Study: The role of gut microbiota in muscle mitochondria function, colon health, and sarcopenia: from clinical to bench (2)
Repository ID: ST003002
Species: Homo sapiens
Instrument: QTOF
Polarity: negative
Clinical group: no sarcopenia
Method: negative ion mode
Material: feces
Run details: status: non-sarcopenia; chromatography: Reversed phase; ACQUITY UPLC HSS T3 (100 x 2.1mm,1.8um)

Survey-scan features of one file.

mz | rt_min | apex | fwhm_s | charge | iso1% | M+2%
221.843 | 6.71 | 1.6e3 | 10 | - | - | -
514.291 | 6.71 | 3.2e2 | 6 | - | - | -
176.837 | 6.72 | 4.8e2 | 32 | - | - | -
509.256 | 6.72 | 3.9e2 | 3 | - | - | -
571.327 | 6.72 | 3.7e2 | 3 | - | - | -
146.966 | 6.72 | 3.7e2 | 5 | - | - | -
589.173 | 6.73 | 5.3e2 | 10 | - | - | -
201.834 | 6.73 | 3.0e2 | 3 | - | - | -
441.283 | 6.73 | 2.9e2 | 4 | - | - | -
425.199 | 6.74 | 1.4e3 | 2 | 1 | 25 | -
529.282 | 6.74 | 5.8e2 | 3 | - | - | -
539.303 | 6.74 | 5.1e2 | 6 | - | - | -
569.312 | 6.74 | 3.6e2 | 3 | - | - | -
371.186 | 6.74 | 3.1e2 | 3 | - | - | -
527.265 | 6.74 | 3.0e2 | 5 | - | - | -
316.134 | 6.74 | 2.8e2 | 6 | - | - | -
141.868 | 6.75 | 5.3e2 | 31 | - | - | -
551.303 | 6.75 | 5.2e2 | 10 | - | - | -
497.293 | 6.75 | 4.5e2 | 6 | - | - | -
891.385 | 6.75 | 4.3e2 | 8 | - | - | -
375.184 | 6.75 | 4.2e2 | 15 | - | - | -
377.199 | 6.75 | 3.8e2 | 7 | - | - | -
153.869 | 6.75 | 3.7e2 | 5 | - | - | -
507.183 | 6.75 | 2.9e2 | 4 | - | - | -
357.173 | 6.76 | 9.2e2 | 4 | - | - | -
570.168 | 6.76 | 7.1e2 | 10 | - | - | -
492.210 | 6.76 | 6.0e2 | 10 | - | - | -
227.129 | 6.76 | 1.1e3 | 3 | - | - | -
211.946 | 6.76 | 3.0e2 | 4 | - | - | -
584.976 | 6.77 | 8.9e2 | 3 | - | - | -
977.409 | 6.77 | 6.1e2 | 5 | 1 | 60 | -
723.315 | 6.77 | 3.5e2 | 3 | - | - | -
567.193 | 6.78 | 1.8e3 | 8 | 1 | 26 | -
424.136 | 6.78 | 1.7e3 | 3 | 1 | 32 | -
460.112 | 6.78 | 1.6e3 | 3 | 1 | 23 | 37
586.973 | 6.78 | 8.3e2 | 4 | - | - | -
538.128 | 6.78 | 8.0e2 | 3 | - | - | -
527.302 | 6.78 | 4.6e2 | 7 | - | - | -
232.059 | 6.78 | 4.0e2 | 3 | - | - | -
633.162 | 6.78 | 3.2e2 | 5 | - | - | -
